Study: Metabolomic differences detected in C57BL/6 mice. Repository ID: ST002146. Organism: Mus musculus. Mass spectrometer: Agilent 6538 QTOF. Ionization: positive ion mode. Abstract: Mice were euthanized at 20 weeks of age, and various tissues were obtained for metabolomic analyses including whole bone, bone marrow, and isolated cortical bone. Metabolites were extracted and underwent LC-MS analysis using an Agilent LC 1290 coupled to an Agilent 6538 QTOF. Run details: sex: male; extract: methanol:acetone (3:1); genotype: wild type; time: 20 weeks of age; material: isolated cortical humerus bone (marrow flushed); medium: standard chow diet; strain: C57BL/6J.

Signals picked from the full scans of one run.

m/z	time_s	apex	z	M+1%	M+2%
725.546	402	3.4e3	-	-	-
161.101	402	2.2e3	-	-	-
305.154	402	2.0e3	-	-	-
158.959	402	2.0e3	-	-	-
567.294	402	1.6e3	-	-	-
333.995	402	1.5e3	-	-	-
380.246	402	1.1e3	-	-	-
579.838	403	7.6e3	2	58	-
308.096	403	5.3e3	-	-	-
590.302	403	3.7e3	2	63	-
198.121	403	3.1e3	-	-	-
395.872	403	2.6e3	-	-	-
254.860	403	1.6e3	-	-	-
297.158	403	1.4e3	-	-	-
213.139	403	1.2e3	-	-	-
286.829	403	1.1e3	-	-	-
1559.905	403	1.1e3	-	-	-
147.087	405	7.0e3	-	-	-
160.947	405	2.8e3	-	-	-
221.030	405	2.5e3	-	-	-
619.026	405	2.0e3	-	-	-
437.190	405	1.4e3	-	-	-
115.975	406	5.7e3	-	-	-
276.094	406	3.0e3	-	-	-
104.954	406	2.9e3	-	-	-
125.964	406	2.7e3	-	-	-
116.102	406	2.1e3	-	-	-
295.147	406	1.8e3	-	-	-
608.386	406	1.5e3	-	-	-
322.040	406	1.0e3	-	-	-
104.951	407	3.2e3	-	-	-
331.996	407	2.4e3	-	-	-
589.305	407	2.0e3	2	57	-
213.861	407	1.8e3	-	-	-
248.855	407	1.4e3	-	-	-
617.374	407	1.4e3	-	-	-
200.083	407	1.4e3	-	-	-
158.070	407	1.1e3	-	-	-
453.157	409	1.7e3	-	-	-
132.928	410	2.0e3	-	-	-
108.910	410	1.8e3	-	-	-
151.126	410	1.5e3	-	-	-
115.960	412	6.6e3	-	-	-
139.100	412	3.9e3	-	-	-
367.190	412	3.2e3	1	26	-
383.161	412	2.2e3	-	-	-
480.338	413	6.0e3	-	-	-
116.947	413	3.7e3	-	-	-
502.323	413	1.9e3	-	-	-
203.145	413	1.3e3	-	-	-
660.228	413	1.2e3	-	-	-
130.962	413	1.1e3	-	-	-
278.892	413	1.1e3	-	-	-
311.628	414	6.1e3	2	25	-
531.240	414	3.4e3	-	-	-
652.281	414	2.9e3	1	42	-
295.655	414	2.4e3	-	-	-
552.392	414	1.9e3	-	-	-
236.830	414	1.8e3	-	-	-
238.825	414	1.5e3	-	-	-
296.151	414	1.4e3	-	-	-
601.850	416	5.9e3	-	-	-
302.620	416	3.6e3	-	-	-
658.299	416	3.0e3	-	-	-
675.290	416	2.7e3	1	33	-
593.331	416	2.3e3	-	-	-
312.630	416	2.1e3	-	-	-
138.965	416	2.0e3	-	-	-
638.323	416	1.3e3	-	-	-
332.617	416	1.2e3	-	-	-
669.276	416	1.1e3	-	-	-
566.317	417	7.6e3	-	-	-
548.362	417	4.5e3	1	34	-
612.312	417	4.2e3	-	-	-
622.249	417	3.2e3	-	-	-
562.318	417	3.0e3	-	-	-
614.328	417	2.7e3	-	-	-
487.269	417	2.6e3	-	-	-
290.641	417	2.0e3	-	-	-
323.634	417	1.8e3	-	-	-
291.644	418	5.1e3	-	-	-
608.317	418	3.9e3	-	-	-
237.987	418	3.7e3	-	-	-
129.933	418	2.0e3	-	-	-
319.188	418	1.3e3	-	-	-
628.284	418	1.3e3	-	-	-
611.314	420	2.0e3	-	-	-
511.350	420	1.8e3	-	-	-
213.139	420	1.1e3	-	-	-
315.026	420	1.1e3	-	-	-
222.014	420	1.1e3	-	-	-
210.830	420	1.0e3	-	-	-
111.510	421	8.3e3	-	-	-
279.642	421	7.8e3	2	37	-
314.027	421	6.8e3	-	-	-
296.050	421	4.6e3	-	-	-
597.268	421	4.4e3	-	-	-
143.991	421	3.9e3	-	-	-
193.996	421	2.4e3	-	-	-
109.099	421	2.1e3	-	-	-
139.523	421	2.0e3	-	-	-
282.014	421	1.9e3	-	-	-
192.951	421	1.5e3	-	-	-
578.273	421	1.4e3	-	-	-
558.285	421	1.2e3	-	-	-
300.868	421	1.1e3	-	-	-
534.291	422	6.7e3	-	-	-
586.304	422	5.9e3	1	28	-
596.257	422	5.7e3	-	-	-
515.306	422	5.4e3	-	-	-
239.234	422	5.2e3	-	-	-
459.241	422	4.6e3	-	-	-
316.021	422	4.2e3	-	-	-
317.606	422	3.9e3	-	-	-
603.292	422	3.8e3	-	-	-
275.626	422	3.6e3	-	-	-
295.188	422	3.6e3	-	-	-
140.540	422	3.5e3	-	-	-
478.320	422	3.3e3	1	41	-
576.267	422	3.3e3	-	-	-
258.638	422	2.9e3	-	-	-
516.301	422	2.8e3	-	-	-
309.618	422	2.7e3	-	-	-
296.618	422	2.3e3	-	-	-
252.948	422	1.7e3	-	-	-
240.235	422	1.5e3	-	-	-
269.637	422	1.4e3	-	-	-
313.590	422	1.4e3	-	-	-
243.893	422	1.3e3	-	-	-
654.290	422	1.1e3	-	-	-
510.383	425	6.0e3	-	-	-
205.900	425	2.5e3	-	-	-
589.305	425	1.1e3	-	-	-
273.661	427	5.2e3	-	-	-
530.351	427	3.2e3	-	-	-
274.669	427	2.7e3	-	-	-
206.885	427	1.8e3	-	-	-
198.934	427	1.4e3	-	-	-
189.134	427	1.2e3	-	-	-
425.224	428	4.4e3	3	64	-
623.864	428	4.4e3	2	73	-
468.303	428	4.0e3	-	-	-
116.947	428	3.5e3	-	-	-
634.331	428	2.3e3	2	74	-
127.971	428	1.5e3	-	-	-
260.656	429	6.9e3	-	-	-
506.353	429	4.0e3	-	-	-
633.324	429	2.1e3	2	59	-
504.336	431	7.4e3	1	32	-
220.100	431	4.1e3	-	-	-
150.933	431	1.9e3	-	-	-
633.333	431	1.7e3	2	72	-
146.064	431	1.5e3	-	-	-
149.935	432	3.3e3	-	-	-
198.125	432	1.9e3	-	-	-
191.856	432	1.8e3	-	-	-
236.076	432	1.3e3	-	-	-
413.820	432	1.1e3	-	-	-
141.953	433	6.5e3	-	-	-
151.126	433	1.3e3	-	-	-
137.958	435	6.7e3	-	-	-
220.860	435	4.1e3	-	-	-
215.915	435	1.4e3	-	-	-
301.134	435	1.2e3	-	-	-
178.884	436	4.0e3	-	-	-
221.874	437	3.4e3	-	-	-
144.923	437	3.2e3	-	-	-
234.880	437	2.9e3	-	-	-
222.854	437	2.2e3	-	-	-
194.932	437	1.7e3	-	-	-
154.129	437	1.2e3	-	-	-
645.875	439	3.4e3	2	67	-
256.902	439	3.0e3	-	-	-
392.875	439	1.3e3	-	-	-
278.886	439	1.3e3	-	-	-
193.967	439	1.2e3	-	-	-
439.900	440	7.6e3	-	-	-
160.982	440	5.0e3	-	-	-
437.183	440	2.2e3	-	-	-
138.965	440	1.5e3	-	-	-
170.923	440	1.1e3	-	-	-
140.915	442	4.5e3	-	-	-
246.857	442	3.4e3	-	-	-
152.888	442	1.6e3	-	-	-
655.340	442	1.5e3	2	66	-
157.895	442	1.4e3	-	-	-
285.276	442	1.3e3	-	-	-
231.900	443	6.4e3	-	-	-
232.886	443	3.1e3	-	-	-
308.841	443	1.6e3	-	-	-
204.884	444	7.8e3	-	-	-
175.118	444	3.5e3	-	-	-
158.946	444	1.4e3	-	-	-
202.887	444	1.2e3	-	-	-
115.975	446	7.8e3	-	-	-
192.908	446	2.0e3	-	-	-
412.802	446	1.2e3	-	-	-
197.891	447	2.7e3	-	-	-
305.154	447	2.3e3	-	-	-
184.883	447	2.0e3	-	-	-
282.902	447	1.7e3	-	-	-
198.934	447	1.5e3	-	-	-
138.961	448	2.1e3	-	-	-
413.261	448	1.3e3	-	-	-
408.847	448	1.1e3	-	-	-
318.871	450	3.9e3	-	-	-
335.860	450	1.7e3	-	-	-
325.833	450	1.5e3	-	-	-
309.862	450	1.3e3	-	-	-
677.361	450	1.1e3	-	-	-
454.572	451	6.8e3	3	60	-
102.123	451	6.6e3	-	-	-
223.873	451	1.3e3	-	-	-
186.898	451	1.3e3	-	-	-
670.365	452	8.3e3	2	76	-
231.905	452	7.2e3	-	-	-
217.103	452	3.9e3	-	-	-
292.869	452	3.0e3	-	-	-
116.947	452	2.9e3	-	-	-
667.891	452	2.5e3	-	-	-
133.072	452	1.8e3	-	-	-
678.357	452	1.6e3	-	-	-
146.064	452	1.2e3	-	-	-
157.891	452	1.1e3	-	-	-
142.974	454	6.4e3	-	-	-
129.929	454	2.3e3	-	-	-
195.875	454	1.6e3	-	-	-
422.825	454	1.2e3	-	-	-
305.841	454	1.1e3	-	-	-
299.892	454	1.1e3	-	-	-
217.097	455	4.1e3	-	-	-
215.083	455	1.3e3	-	-	-
238.863	455	1.1e3	-	-	-
143.991	457	6.5e3	-	-	-
180.885	457	1.7e3	-	-	-
206.880	457	1.5e3	-	-	-
152.888	457	1.4e3	-	-	-
111.073	457	1.3e3	-	-	-
151.126	457	1.3e3	-	-	-
107.947	458	7.3e3	-	-	-
120.964	458	6.2e3	-	-	-
180.880	458	1.2e3	-	-	-
162.916	459	7.4e3	-	-	-
205.905	459	5.0e3	-	-	-
184.878	459	1.3e3	-	-	-
301.134	459	1.3e3	-	-	-
157.895	459	1.2e3	-	-	-
352.851	459	1.2e3	-	-	-
324.886	461	2.5e3	-	-	-
194.932	461	2.0e3	-	-	-
216.918	461	1.2e3	-	-	-
689.901	462	2.2e3	-	-	-
349.176	462	1.3e3	-	-	-
469.252	463	7.9e3	3	75	-
692.378	463	6.0e3	2	70	-
197.886	463	2.7e3	-	-	-
151.935	463	1.4e3	-	-	-
467.927	463	1.1e3	-	-	-
201.883	465	3.9e3	-	-	-
220.854	465	3.3e3	-	-	-
161.977	465	1.9e3	-	-	-
186.898	465	1.4e3	-	-	-
289.119	465	1.2e3	-	-	-
125.984	466	4.6e3	-	-	-
149.110	466	1.2e3	-	-	-
429.235	467	1.3e3	-	-	-
285.276	467	1.3e3	-	-	-
402.829	467	1.2e3	-	-	-
143.995	469	5.7e3	-	-	-
241.125	469	2.5e3	-	-	-
170.087	469	1.7e3	-	-	-
213.139	469	1.4e3	-	-	-
129.929	469	1.3e3	-	-	-
299.886	469	1.2e3	-	-	-
200.852	469	1.2e3	-	-	-
139.104	470	3.2e3	-	-	-
172.856	470	2.7e3	-	-	-
334.841	470	2.7e3	-	-	-
254.866	470	1.4e3	-	-	-
336.217	470	1.0e3	-	-	-
109.073	472	4.3e3	-	-	-
197.891	472	2.8e3	-	-	-
453.157	472	1.4e3	-	-	-
245.095	472	1.1e3	-	-	-
132.099	472	1.0e3	-	-	-
114.955	473	7.4e3	-	-	-
127.971	473	1.1e3	-	-	-
483.927	474	7.3e3	3	79	-
220.860	474	2.6e3	-	-	-
179.904	474	1.8e3	-	-	-
234.880	474	1.5e3	-	-	-
161.106	474	1.4e3	-	-	-
242.905	474	1.2e3	-	-	-
714.394	476	4.7e3	2	75	-
437.183	476	1.4e3	-	-	-
309.862	476	1.1e3	-	-	-
133.072	478	1.2e3	-	-	-
453.164	478	1.2e3	-	-	-
156.074	480	2.6e3	-	-	-
272.873	480	2.1e3	-	-	-
323.221	480	1.6e3	-	-	-
223.873	480	1.3e3	-	-	-
273.891	481	1.1e3	-	-	-
288.918	482	3.1e3	-	-	-
159.965	482	2.1e3	-	-	-
266.874	482	1.9e3	-	-	-
240.235	482	1.0e3	-	-	-
213.881	484	1.5e3	-	-	-
151.126	484	1.2e3	-	-	-
498.596	485	8.2e3	-	-	-
120.964	485	6.5e3	-	-	-
248.893	485	3.2e3	-	-	-
736.406	485	3.1e3	2	122	-
402.829	485	1.1e3	-	-	-
164.139	485	1.1e3	-	-	-
114.914	486	5.9e3	-	-	-
498.938	486	5.6e3	-	-	-
499.264	486	2.6e3	-	-	-
262.918	486	2.4e3	-	-	-
157.891	486	1.5e3	-	-	-
242.905	486	1.2e3	-	-	-
265.881	486	1.1e3	-	-	-
298.887	488	1.2e3	-	-	-
355.272	488	1.1e3	-	-	-
189.134	489	1.3e3	-	-	-
278.886	489	1.1e3	-	-	-
114.955	491	7.4e3	-	-	-
139.984	491	1.4e3	-	-	-
132.928	491	1.3e3	-	-	-
1559.906	491	1.2e3	-	-	-
214.136	493	2.3e3	-	-	-
130.998	493	1.8e3	-	-	-
513.271	495	8.3e3	3	73	-
228.891	495	1.3e3	-	-	-
138.961	495	1.3e3	-	-	-
116.106	495	1.2e3	-	-	-
197.891	496	2.0e3	-	-	-
758.924	496	1.9e3	-	-	-
186.893	496	1.4e3	-	-	-
518.603	496	1.4e3	-	-	-
429.235	496	1.1e3	-	-	-
511.625	497	2.9e3	3	66	-
305.148	497	1.8e3	-	-	-
514.272	497	1.5e3	-	-	-
305.154	499	2.1e3	-	-	-
191.856	500	1.5e3	-	-	-
158.946	501	2.0e3	-	-	-
392.875	501	1.3e3	-	-	-
102.123	503	5.6e3	-	-	-
186.898	503	1.7e3	-	-	-
104.951	503	1.6e3	-	-	-
353.263	503	1.4e3	-	-	-
282.902	503	1.2e3	-	-	-
215.915	503	1.2e3	-	-	-
192.908	503	1.1e3	-	-	-
220.860	504	3.0e3	-	-	-
172.856	504	2.3e3	-	-	-
198.125	504	2.0e3	-	-	-
132.899	504	1.8e3	-	-	-
218.874	504	1.5e3	-	-	-
285.271	504	1.4e3	-	-	-
437.183	504	1.2e3	-	-	-
241.877	506	1.7e3	-	-	-
104.954	506	1.3e3	-	-	-
526.298	507	2.7e3	-	-	-
197.886	507	2.4e3	-	-	-
213.886	508	1.5e3	-	-	-
158.959	510	1.8e3	-	-	-
780.430	510	1.5e3	-	-	-
267.113	510	1.2e3	-	-	-
110.941	511	5.3e3	-	-	-
217.103	511	3.3e3	-	-	-
179.904	512	1.8e3	-	-	-
144.927	512	1.7e3	-	-	-
220.854	514	2.3e3	-	-	-
112.046	514	1.1e3	-	-	-
137.958	515	6.1e3	-	-	-
437.190	515	1.4e3	-	-	-
305.841	515	1.2e3	-	-	-
352.851	515	1.1e3	-	-	-
234.875	515	1.1e3	-	-	-
172.861	518	2.2e3	-	-	-
158.946	518	2.0e3	-	-	-
197.891	518	1.8e3	-	-	-
802.443	518	1.3e3	-	-	-
139.959	518	1.3e3	-	-	-
139.104	519	2.9e3	-	-	-
540.975	519	2.5e3	3	106	-
138.965	519	1.4e3	-	-	-
175.915	519	1.2e3	-	-	-
308.847	519	1.1e3	-	-	-
349.176	521	1.0e3	-	-	-
144.923	522	2.3e3	-	-	-
241.877	522	1.5e3	-	-	-
134.891	522	1.3e3	-	-	-
117.957	523	1.5e3	-	-	-
254.860	523	1.1e3	-	-	-
108.957	525	6.2e3	-	-	-
121.964	525	1.7e3	-	-	-
112.072	526	1.1e3	-	-	-
